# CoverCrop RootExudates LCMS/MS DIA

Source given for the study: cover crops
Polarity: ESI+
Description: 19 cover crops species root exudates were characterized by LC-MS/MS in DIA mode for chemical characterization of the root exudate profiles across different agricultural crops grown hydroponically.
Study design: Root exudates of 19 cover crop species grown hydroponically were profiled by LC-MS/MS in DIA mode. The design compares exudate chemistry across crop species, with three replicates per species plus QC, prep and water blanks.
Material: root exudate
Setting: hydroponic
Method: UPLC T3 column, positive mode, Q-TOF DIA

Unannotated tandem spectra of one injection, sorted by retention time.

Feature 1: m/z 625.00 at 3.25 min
91.0544[19]
95.0495[19]
112.0395[19]
135.0327[23]
150.0554[39]
162.0554[29]
269.1371[16]
312.1959[41]
371.1964[91]
372.1994[21]
380.0954[100]
381.0996[16]
392.2159[18]
393.2457[24]

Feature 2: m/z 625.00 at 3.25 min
91.0543[15]
95.0498[19]
112.0400[16]
135.0326[25]
150.0554[36]
162.0551[28]
279.0924[15]
312.1960[54]
371.1965[86]
372.1999[20]
380.0956[100]
381.0998[15]
392.2155[18]
393.2467[25]

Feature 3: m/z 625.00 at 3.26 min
91.0545[12]
95.0497[19]
135.0323[25]
150.0555[39]
162.0554[23]
178.0509[13]
279.0933[12]
312.1966[60]
371.1971[72]
372.1999[16]
380.0957[100]
381.0992[15]
392.2161[14]
393.2471[20]

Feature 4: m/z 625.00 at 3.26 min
95.0495[18]
107.0383[10]
135.0320[24]
150.0553[37]
162.0554[16]
178.0505[12]
218.0425[12]
312.1962[55]
313.1997[11]
371.1969[51]
372.2009[12]
380.0954[100]
381.0992[16]
393.2462[14]

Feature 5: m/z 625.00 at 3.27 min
95.0497[18]
107.0381[10]
135.0320[23]
150.0554[38]
162.0551[12]
178.0505[12]
218.0422[12]
312.1962[56]
313.1996[11]
371.1969[41]
372.2002[9]
380.0954[100]
381.0992[15]
393.2465[11]

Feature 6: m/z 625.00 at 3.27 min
95.0494[17]
107.0382[10]
135.0323[22]
150.0552[36]
162.0554[13]
178.0500[11]
218.0426[12]
312.1958[76]
313.1994[15]
371.1963[42]
372.1993[10]
380.0949[100]
381.0989[17]
393.2470[13]

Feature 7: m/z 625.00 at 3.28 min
95.0500[13]
135.0322[16]
150.0555[24]
162.0552[13]
169.0838[8]
218.0429[8]
312.1961[100]
313.1992[20]
330.2062[7]
371.1964[40]
372.1997[9]
380.0953[73]
381.0991[12]
393.2473[20]

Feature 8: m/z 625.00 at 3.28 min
95.0498[5]
109.0654[5]
135.0323[6]
150.0551[10]
162.0551[10]
169.0849[6]
251.0992[7]
312.1960[100]
313.1991[22]
330.2058[7]
371.1963[29]
372.1992[6]
380.0950[29]
393.2468[25]

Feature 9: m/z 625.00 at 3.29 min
162.0554[7]
169.0858[4]
212.1071[4]
228.1594[5]
251.0993[5]
279.0930[4]
312.1962[100]
313.1992[21]
330.2065[6]
371.1970[22]
372.2008[5]
380.0958[11]
393.2476[21]
394.2498[4]

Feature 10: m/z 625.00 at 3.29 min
91.0546[3]
162.0551[6]
212.1070[4]
228.1597[6]
251.0994[3]
279.0914[3]
312.1961[100]
312.3751[4]
313.1996[22]
330.2065[6]
371.1965[18]
372.1998[4]
380.0952[3]
393.2476[14]

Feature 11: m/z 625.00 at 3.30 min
91.0540[3]
136.0760[2]
162.0553[6]
212.1071[6]
228.1599[8]
279.0920[3]
297.1719[3]
312.1954[100]
313.2006[18]
330.2061[7]
371.1965[21]
372.1994[5]
393.2468[10]
495.2403[3]

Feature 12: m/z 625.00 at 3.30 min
91.0544[2]
162.0551[5]
212.1071[5]
228.1597[5]
279.0931[2]
280.1906[2]
297.1726[3]
312.1961[100]
313.2008[16]
314.2058[2]
330.2066[6]
371.1964[17]
372.2003[4]
393.2469[4]

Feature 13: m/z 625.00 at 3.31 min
91.0543[2]
136.0759[2]
162.0551[6]
212.1073[5]
228.1595[3]
280.1899[2]
297.1722[3]
312.1960[100]
313.1994[17]
314.2000[3]
330.2065[8]
371.1963[18]
372.1996[4]

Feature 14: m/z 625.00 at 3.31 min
91.0542[2]
136.0765[2]
162.0551[5]
212.1073[5]
280.1912[2]
297.1731[3]
312.1963[100]
313.1996[16]
330.2066[9]
349.1837[2]
371.1968[16]
372.1996[4]

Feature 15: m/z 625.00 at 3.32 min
162.0551[5]
212.1071[5]
280.1911[2]
297.1728[3]
312.1958[100]
313.1999[18]
330.2065[7]
349.1838[3]
371.1966[15]
372.2000[3]

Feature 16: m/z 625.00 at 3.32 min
162.0552[4]
212.1073[6]
297.1726[3]
312.1959[100]
313.2000[18]
330.2068[4]
349.1838[4]
371.1970[13]
372.2007[3]

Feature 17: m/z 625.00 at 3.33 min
162.0553[4]
212.1073[4]
297.1726[2]
312.1960[100]
313.1985[20]
314.2030[2]
349.1835[5]
371.1965[11]
372.1999[3]

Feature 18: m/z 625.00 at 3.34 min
136.0759[2]
162.0551[7]
212.1072[3]
312.1959[100]
313.1992[19]
349.1833[7]
371.1967[20]
372.1999[5]

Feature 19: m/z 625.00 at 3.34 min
103.0545[4]
105.0700[5]
136.0759[10]
162.0550[26]
208.0609[7]
212.1076[4]
266.1179[6]
284.1279[4]
312.1959[100]
313.1990[21]
349.1833[31]
350.1870[4]
371.1967[75]
372.1997[19]

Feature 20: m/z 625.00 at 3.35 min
103.0544[5]
105.0702[6]
136.0758[12]
144.0448[5]
162.0551[34]
208.0608[8]
266.1177[7]
284.1285[6]
312.1961[61]
313.1991[12]
349.1836[48]
350.1872[7]
371.1971[100]
372.2003[26]

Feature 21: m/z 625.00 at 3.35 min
105.0705[6]
136.0761[11]
162.0552[31]
164.1067[6]
208.0610[8]
266.1176[7]
284.1284[5]
312.1960[30]
313.1992[6]
349.1835[67]
350.1868[10]
363.1627[5]
371.1967[100]
372.1999[23]

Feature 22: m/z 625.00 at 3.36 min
91.0547[5]
105.0701[6]
136.0760[10]
162.0551[26]
164.1071[14]
208.0610[7]
266.1179[6]
309.1313[7]
312.1964[17]
349.1836[100]
350.1872[15]
363.1631[8]
371.1969[88]
372.2003[20]

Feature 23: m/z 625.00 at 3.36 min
91.0546[4]
136.0763[6]
162.0551[12]
164.1069[17]
279.0931[6]
309.1313[7]
312.1963[8]
349.1833[100]
350.1868[15]
363.1628[7]
371.1967[42]
372.1999[10]
377.1426[5]
495.2407[4]

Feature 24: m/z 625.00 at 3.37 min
91.0543[4]
162.0558[4]
164.1068[15]
201.0468[3]
295.1151[3]
309.1312[7]
312.1957[4]
349.1833[100]
350.1869[15]
363.1629[7]
371.1965[17]
372.1990[4]
377.1432[4]
495.2404[4]

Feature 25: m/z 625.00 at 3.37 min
91.0545[4]
164.1066[10]
193.0840[4]
239.0897[3]
279.0877[4]
309.1318[8]
312.1962[3]
349.1833[100]
350.1864[15]
363.1627[7]
365.1569[3]
371.1960[6]
377.1432[5]
495.2404[3]

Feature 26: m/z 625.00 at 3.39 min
91.0542[4]
193.0841[6]
239.0900[4]
279.1223[4]
309.1313[7]
319.1364[4]
328.1913[11]
349.1837[100]
349.3730[3]
350.1871[15]
363.1628[10]
365.1571[3]
377.1421[11]
495.2415[3]

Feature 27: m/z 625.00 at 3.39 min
91.0545[4]
193.0836[4]
239.0896[4]
279.1203[5]
305.1577[4]
309.1308[7]
319.1367[4]
328.1914[13]
349.1835[100]
349.3727[3]
350.1870[15]
363.1633[13]
365.1570[3]
377.1424[12]

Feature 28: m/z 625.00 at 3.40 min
91.0546[3]
239.0903[3]
279.1192[4]
305.1565[3]
309.1312[5]
312.1962[2]
326.1753[4]
328.1907[12]
349.1836[100]
349.3727[4]
350.1872[16]
363.1626[13]
365.1580[3]
377.1425[6]

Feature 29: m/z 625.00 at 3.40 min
89.0600[3]
133.0865[3]
279.1190[4]
305.1578[3]
309.1313[5]
312.1959[3]
326.1752[9]
328.1914[15]
329.1943[3]
349.1835[100]
350.1881[14]
363.1627[12]
365.1573[4]
377.1430[3]

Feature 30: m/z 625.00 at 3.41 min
89.0598[2]
133.0864[3]
279.1183[3]
309.1315[5]
312.1959[6]
326.1754[15]
327.1804[4]
328.1906[11]
349.1838[100]
349.3727[4]
350.1868[16]
351.1896[2]
363.1624[3]
365.1568[3]

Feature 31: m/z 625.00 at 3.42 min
91.0542[3]
260.2015[4]
279.1217[3]
309.1315[12]
312.1961[13]
326.1755[28]
327.1793[6]
328.1907[11]
349.1837[100]
349.3730[3]
350.1872[15]
363.1631[3]
365.1568[3]
394.2306[3]

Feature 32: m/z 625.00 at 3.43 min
91.0545[6]
164.0956[6]
243.0888[6]
260.2014[11]
309.1315[31]
312.1960[39]
313.2001[9]
326.1753[73]
327.1791[16]
328.1897[12]
349.1836[100]
350.1871[15]
377.1457[6]
394.2301[7]

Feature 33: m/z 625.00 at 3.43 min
91.0541[6]
191.0799[6]
243.0889[8]
260.2012[13]
279.1127[9]
309.1316[36]
312.1961[57]
313.1990[11]
326.1755[100]
327.1783[23]
328.1876[7]
349.1833[40]
377.1455[6]
394.2309[9]

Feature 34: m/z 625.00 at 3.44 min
91.0545[5]
112.1120[5]
191.0798[7]
226.0865[6]
260.2010[11]
309.1312[30]
312.1962[67]
313.1997[13]
326.1753[100]
327.1783[21]
347.1216[7]
349.1838[12]
377.1447[5]
394.2307[8]

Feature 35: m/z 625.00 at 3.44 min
91.0541[6]
112.1126[6]
191.0805[11]
193.0846[6]
226.0873[6]
260.2008[11]
309.1316[34]
312.1963[99]
313.1997[21]
326.1756[100]
327.1787[21]
347.1215[11]
375.1262[6]
394.2309[9]

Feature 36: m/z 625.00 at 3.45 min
91.0542[5]
112.1124[4]
191.0809[11]
193.0841[5]
260.2008[9]
267.1178[4]
309.1310[23]
312.1959[100]
313.1993[21]
326.1750[53]
327.1784[11]
347.1219[12]
375.1267[5]
394.2307[7]

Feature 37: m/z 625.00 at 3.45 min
91.0546[4]
191.0811[9]
193.0845[6]
239.0901[4]
260.2013[8]
267.1158[4]
309.1315[16]
312.1963[100]
313.1996[21]
326.1757[23]
327.1786[4]
347.1218[8]
375.1269[4]
394.2312[7]

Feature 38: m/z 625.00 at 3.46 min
91.0546[4]
191.0802[6]
193.0843[7]
239.0890[4]
260.2012[11]
267.1162[4]
309.1315[10]
312.1964[100]
313.1996[21]
326.1757[10]
347.1219[5]
371.1967[3]
375.1277[4]
394.2314[7]

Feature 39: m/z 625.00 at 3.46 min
91.0544[4]
191.0791[3]
193.0842[8]
239.0896[5]
260.2014[16]
267.1149[4]
279.1225[3]
309.1312[6]
312.1962[100]
313.1997[21]
326.1759[4]
371.1966[4]
375.1263[4]
394.2307[7]

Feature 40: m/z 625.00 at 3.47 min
91.0543[4]
146.0604[3]
193.0842[7]
239.0897[4]
260.2018[18]
267.1145[4]
279.1186[6]
295.1159[4]
309.1318[5]
312.1962[100]
313.1996[21]
371.1970[4]
375.1267[4]
394.2315[8]

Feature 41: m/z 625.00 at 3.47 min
91.0546[3]
146.0604[3]
193.0845[6]
239.0899[3]
260.2016[14]
267.1155[3]
279.1207[5]
309.1319[3]
312.1964[100]
312.3756[4]
313.1998[21]
371.1962[4]
375.1277[4]
394.2313[7]

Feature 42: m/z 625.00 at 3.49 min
91.0543[2]
120.0808[2]
121.0654[2]
146.0605[3]
193.0850[2]
267.1149[3]
280.1698[2]
312.1965[100]
312.3754[4]
313.1997[21]
314.2021[2]
371.1978[4]
394.2316[11]
395.2347[2]

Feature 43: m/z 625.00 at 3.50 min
91.0546[4]
121.0653[4]
146.0607[5]
193.0846[4]
267.1147[6]
295.1155[3]
309.1325[4]
312.1964[100]
312.3755[3]
313.1997[20]
371.1972[6]
394.2318[22]
395.2351[4]
471.3546[4]

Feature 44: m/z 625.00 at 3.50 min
91.0548[9]
121.0651[8]
146.0604[10]
175.0394[9]
193.0841[10]
267.1136[23]
279.1155[8]
295.1159[9]
309.1311[11]
312.1963[100]
313.1993[19]
371.1974[13]
394.2312[42]
471.3549[9]

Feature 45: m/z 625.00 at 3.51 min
91.0546[21]
121.0656[21]
146.0605[27]
175.0394[21]
192.1745[20]
193.0839[27]
267.1136[77]
295.1154[26]
309.1314[37]
312.1961[100]
326.1754[24]
371.1970[35]
394.2313[87]
503.1665[24]

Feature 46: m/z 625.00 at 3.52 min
91.0545[28]
121.0649[32]
131.0744[29]
146.0603[42]
193.0839[41]
206.0819[27]
267.1138[79]
279.1151[38]
295.1158[48]
309.1315[60]
312.1962[27]
326.1757[77]
371.1970[59]
394.2310[100]

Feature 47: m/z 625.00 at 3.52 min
91.0547[33]
120.0811[29]
121.0656[38]
131.0746[30]
146.0606[49]
193.0843[34]
206.0818[29]
267.1142[48]
279.1172[46]
295.1159[64]
309.1316[53]
326.1758[100]
371.1979[65]
394.2321[97]

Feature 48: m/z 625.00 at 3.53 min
91.0545[28]
120.0808[26]
121.0653[32]
131.0746[27]
146.0605[45]
206.0820[27]
267.1144[22]
279.1174[46]
295.1156[67]
309.1316[31]
326.1754[100]
371.1967[61]
394.2314[87]
506.3317[27]

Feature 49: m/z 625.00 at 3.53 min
91.0545[22]
120.0812[20]
121.0653[26]
131.0746[21]
146.0603[33]
206.0819[22]
265.1053[19]
279.1191[36]
295.1157[61]
326.1754[100]
327.1784[22]
371.1970[45]
394.2313[74]
506.3305[21]

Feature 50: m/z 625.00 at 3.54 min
120.0813[16]
121.0651[18]
131.0741[18]
146.0608[25]
206.0815[14]
265.1050[15]
279.1172[31]
295.1156[50]
326.1754[100]
327.1783[21]
371.1968[32]
394.2314[61]
471.3536[18]
506.3308[18]

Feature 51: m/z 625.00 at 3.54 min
91.0546[14]
120.0809[15]
121.0657[18]
131.0739[18]
146.0603[21]
206.0818[14]
279.1176[27]
295.1158[46]
326.1760[100]
327.1785[21]
371.1967[30]
394.2314[67]
471.3543[17]
506.3318[17]

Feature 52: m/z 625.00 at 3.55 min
120.0813[18]
121.0661[22]
131.0742[26]
146.0609[30]
206.0818[18]
279.1194[24]
295.1158[48]
326.1760[88]
327.1791[19]
371.1968[39]
394.2316[100]
395.2358[19]
471.3543[18]
506.3321[19]

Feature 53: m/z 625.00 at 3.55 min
107.0498[18]
120.0813[23]
121.0654[31]
131.0736[26]
146.0605[41]
174.0915[18]
206.0819[26]
279.1169[22]
295.1158[48]
326.1757[50]
371.1968[58]
394.2310[100]
395.2348[18]
471.3539[19]

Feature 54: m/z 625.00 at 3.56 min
107.0496[28]
120.0811[33]
121.0657[53]
131.0737[25]
146.0605[72]
206.0818[45]
284.1288[23]
295.1158[51]
326.1761[28]
328.1906[24]
371.1972[100]
372.2006[22]
394.2312[91]
506.3310[22]

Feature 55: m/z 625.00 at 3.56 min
60.0809[39]
77.0391[23]
107.0496[32]
120.0815[33]
121.0658[57]
146.0607[61]
206.0823[41]
284.1288[21]
295.1168[43]
328.1905[21]
371.1978[100]
372.2016[22]
393.2101[25]
394.2310[53]

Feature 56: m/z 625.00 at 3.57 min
107.0499[29]
120.0812[36]
121.0655[55]
146.0606[73]
206.0819[43]
265.1054[26]
284.1290[24]
295.1158[57]
310.1807[28]
328.1899[28]
371.1968[100]
393.2094[64]
394.2291[63]
506.3317[29]

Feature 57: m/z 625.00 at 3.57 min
120.0811[26]
121.0657[33]
146.0605[45]
206.0819[27]
265.1055[26]
279.1173[21]
295.1158[56]
310.1801[35]
328.1892[19]
371.1971[61]
393.2095[100]
394.2267[58]
407.1888[21]
506.3311[32]

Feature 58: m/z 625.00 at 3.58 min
120.0810[11]
146.0605[15]
207.0997[10]
265.1057[18]
279.1199[14]
295.1159[41]
309.1315[14]
310.1802[27]
312.1957[15]
371.1973[20]
393.2095[100]
394.2254[44]
407.1891[14]
506.3312[22]

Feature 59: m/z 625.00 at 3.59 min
207.0991[8]
265.1050[12]
279.1189[15]
295.1154[32]
309.1313[11]
310.1806[23]
312.1959[14]
371.1990[7]
393.2094[100]
394.2247[44]
395.2276[7]
407.1888[9]
471.3537[7]
506.3310[22]

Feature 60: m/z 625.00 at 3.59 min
207.0998[6]
265.1053[8]
279.1198[14]
295.1157[24]
309.1313[9]
310.1808[21]
312.1962[16]
393.2100[100]
394.2255[44]
395.2284[7]
407.1892[7]
414.1739[6]
471.3546[7]
506.3318[23]

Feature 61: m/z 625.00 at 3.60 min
265.1050[8]
279.1194[13]
295.1156[20]
309.1312[9]
310.1804[24]
312.1959[17]
393.2097[100]
394.2243[41]
395.2273[7]
407.1891[6]
414.1737[6]
471.3542[6]
506.3314[22]
507.3342[6]

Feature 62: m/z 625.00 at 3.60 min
265.1054[7]
279.1196[9]
295.1155[20]
309.1312[8]
310.1805[26]
311.1833[5]
312.1964[20]
393.2097[100]
394.2224[34]
395.2252[6]
407.1884[5]
471.3544[6]
506.3315[18]
507.3340[4]

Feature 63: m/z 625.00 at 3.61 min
207.0993[4]
265.1048[7]
279.1179[6]
295.1157[22]
309.1313[7]
310.1805[21]
311.1833[4]
312.1961[20]
393.2096[100]
394.2207[28]
395.2238[5]
407.1885[4]
471.3543[5]
506.3317[14]

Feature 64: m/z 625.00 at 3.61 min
207.0998[5]
265.1050[8]
295.1160[24]
309.1316[7]
310.1810[13]
312.1963[21]
313.1996[4]
393.2098[100]
394.2186[23]
395.2209[4]
407.1886[4]
409.1832[4]
471.3538[4]
506.3317[13]

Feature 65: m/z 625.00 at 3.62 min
207.1000[5]
265.1053[8]
295.1157[22]
309.1318[7]
310.1809[7]
312.1966[23]
313.2000[4]
393.2097[100]
394.2180[23]
407.1886[4]
409.1837[4]
471.3550[4]
506.3314[17]
507.3345[4]

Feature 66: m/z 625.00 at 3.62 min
207.0999[4]
265.1054[9]
295.1160[19]
309.1316[6]
312.1967[23]
313.1996[4]
393.2100[100]
394.2195[25]
395.2222[4]
407.1895[4]
409.1837[4]
494.1279[5]
506.3317[17]
507.3348[4]

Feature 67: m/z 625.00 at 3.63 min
120.0810[4]
207.1005[4]
265.1058[9]
295.1160[15]
309.1320[7]
312.1964[19]
313.1993[4]
393.2098[100]
394.2211[30]
395.2234[5]
407.1888[5]
409.1827[4]
494.1272[7]
506.3315[14]

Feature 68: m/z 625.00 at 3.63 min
91.0544[3]
133.0872[4]
265.1051[9]
295.1158[11]
309.1315[9]
312.1963[14]
393.2096[100]
394.2160[15]
394.2351[9]
407.1887[7]
409.1828[6]
421.1686[6]
494.1272[8]
506.3307[10]

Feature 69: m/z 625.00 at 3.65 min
91.0543[3]
133.0875[3]
235.0947[2]
265.1049[9]
309.1307[11]
362.2410[4]
393.2094[100]
393.4102[4]
394.2142[19]
395.2168[3]
407.1887[4]
409.1826[4]
471.3539[3]
506.3308[4]

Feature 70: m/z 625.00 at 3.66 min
91.0548[6]
112.1125[4]
207.1005[4]
235.0953[6]
265.1052[26]
271.1078[4]
309.1312[17]
310.1818[4]
362.2413[9]
393.2096[100]
394.2145[17]
409.1823[4]
471.3537[6]
506.3309[9]

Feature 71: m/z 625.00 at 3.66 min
91.0548[17]
112.1126[11]
235.0950[16]
265.1052[80]
266.1086[11]
271.1091[12]
309.1318[27]
310.1817[9]
312.1965[9]
362.2408[19]
393.2097[100]
394.2153[18]
471.3539[10]
506.3311[28]

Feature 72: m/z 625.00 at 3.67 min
91.0544[22]
112.1128[16]
177.0898[12]
235.0947[23]
258.1852[13]
265.1053[100]
266.1088[14]
309.1319[18]
312.1977[17]
362.2412[19]
393.2096[49]
506.3310[41]
583.2940[13]
583.4551[13]

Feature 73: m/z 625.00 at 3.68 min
91.0544[27]
105.0706[14]
112.1127[20]
235.0947[31]
242.1754[15]
258.1858[17]
265.1049[100]
283.1154[15]
312.1965[27]
393.2086[22]
506.3307[53]
507.3345[14]
583.2938[14]
583.4540[15]

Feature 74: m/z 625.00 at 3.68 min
91.0545[31]
112.1125[24]
235.0947[38]
242.1750[19]
251.0903[18]
258.1852[18]
265.1049[100]
279.0940[17]
289.1622[17]
312.1963[30]
493.2987[20]
506.3310[72]
507.3343[17]
583.2938[20]

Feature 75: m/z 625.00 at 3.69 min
91.0544[31]
112.1125[21]
221.0818[17]
235.0951[33]
251.0892[15]
258.1850[20]
265.1052[74]
279.0945[16]
289.1628[22]
312.1962[20]
493.2995[28]
506.3309[100]
507.3335[24]
583.2935[18]

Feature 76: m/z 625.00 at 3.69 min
91.0545[15]
112.1127[13]
123.0812[9]
221.0815[17]
235.0947[18]
258.1851[13]
265.1055[42]
279.0941[10]
289.1623[18]
301.1260[13]
493.3002[17]
506.3312[100]
507.3340[24]
583.2939[10]

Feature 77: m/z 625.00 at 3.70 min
91.0546[12]
112.1123[11]
221.0814[19]
235.0950[13]
251.0895[9]
258.1858[16]
265.1049[33]
289.1625[14]
301.1261[11]
310.1809[18]
493.2997[11]
506.3315[100]
507.3339[24]
583.2931[8]

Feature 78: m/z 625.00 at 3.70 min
91.0547[15]
112.1122[14]
221.0815[22]
235.0952[14]
251.0890[11]
258.1856[24]
265.1053[42]
279.0945[10]
289.1624[14]
310.1808[58]
311.1838[12]
506.3314[100]
507.3343[26]
583.2943[10]

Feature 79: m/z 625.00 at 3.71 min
91.0543[14]
112.1124[12]
194.0828[10]
221.0816[13]
235.0950[14]
251.0901[11]
258.1860[23]
265.1051[40]
295.1165[9]
310.1806[100]
311.1837[21]
409.1108[11]
506.3306[62]
507.3343[17]

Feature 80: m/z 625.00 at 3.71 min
91.0546[10]
112.1125[9]
194.0830[7]
210.0920[7]
235.0951[12]
251.0897[8]
258.1859[11]
265.1054[31]
295.1151[7]
310.1808[100]
311.1838[21]
409.1107[10]
505.3000[7]
506.3307[27]

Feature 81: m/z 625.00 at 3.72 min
91.0546[8]
112.1124[7]
210.0915[6]
235.0945[10]
251.0894[8]
265.1051[35]
295.1153[6]
297.0950[6]
310.1806[100]
311.1837[21]
409.1111[9]
493.2999[6]
505.2991[6]
506.3296[15]

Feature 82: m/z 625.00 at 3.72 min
91.0544[7]
112.1124[7]
194.0831[5]
210.0917[6]
235.0953[10]
251.0895[7]
265.1052[38]
266.1096[5]
295.1165[7]
310.1807[100]
311.1839[21]
409.1113[6]
493.3004[5]
506.3313[14]

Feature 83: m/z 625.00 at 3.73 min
91.0547[5]
112.1120[6]
136.0399[4]
194.0829[4]
210.0913[7]
235.0948[7]
251.0893[5]
265.1048[34]
266.1086[4]
295.1159[6]
310.1804[100]
311.1834[21]
506.3303[17]
507.3332[5]

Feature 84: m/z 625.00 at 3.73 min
91.0546[3]
112.1123[4]
136.0396[4]
194.0828[3]
210.0918[6]
235.0946[3]
265.1049[23]
266.1083[3]
295.1161[6]
310.1805[100]
310.3590[4]
311.1835[22]
506.3307[17]
507.3341[4]

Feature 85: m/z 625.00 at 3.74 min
91.0547[3]
112.1123[4]
136.0399[4]
194.0834[3]
210.0920[6]
265.1053[13]
295.1161[6]
310.1806[100]
310.3591[4]
311.1841[21]
312.1892[3]
340.2270[3]
506.3311[14]
507.3343[3]

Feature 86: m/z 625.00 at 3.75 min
91.0543[3]
112.1123[4]
136.0397[5]
194.0828[3]
210.0917[7]
265.1057[9]
295.1160[9]
310.1807[100]
310.3592[3]
311.1838[21]
340.2276[5]
491.2251[3]
506.3303[11]
507.3334[3]

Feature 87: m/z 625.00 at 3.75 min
91.0544[4]
112.1125[6]
136.0400[9]
194.0824[5]
210.0911[6]
265.1050[7]
295.1160[15]
310.1805[100]
311.1834[20]
340.2272[9]
347.1682[4]
367.1722[4]
477.2309[4]
506.3301[10]

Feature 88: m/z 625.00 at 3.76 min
91.0547[8]
112.1121[13]
136.0400[20]
194.0822[10]
242.1752[10]
265.1057[8]
295.1170[32]
310.1805[100]
311.1837[20]
340.2273[22]
367.1739[9]
440.2040[8]
477.2313[11]
506.3291[8]

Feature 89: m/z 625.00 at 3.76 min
80.0500[22]
91.0544[22]
112.1121[31]
123.0815[19]
136.0396[66]
194.0819[33]
201.0476[19]
242.1751[26]
295.1161[74]
310.1804[100]
340.2271[57]
367.1730[19]
440.2030[30]
477.2313[24]

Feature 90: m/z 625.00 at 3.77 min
80.0500[36]
91.0547[30]
108.0458[29]
112.1123[42]
123.0811[24]
136.0396[100]
194.0821[63]
242.1756[31]
279.0940[27]
295.1162[100]
310.1807[52]
340.2269[80]
347.1684[26]
440.2030[50]

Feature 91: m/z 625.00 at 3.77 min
80.0501[32]
91.0544[29]
108.0445[23]
112.1121[34]
136.0395[96]
194.0816[90]
207.0996[23]
242.1755[33]
276.1601[32]
279.0954[25]
295.1161[100]
328.1909[40]
340.2269[71]
440.2027[32]
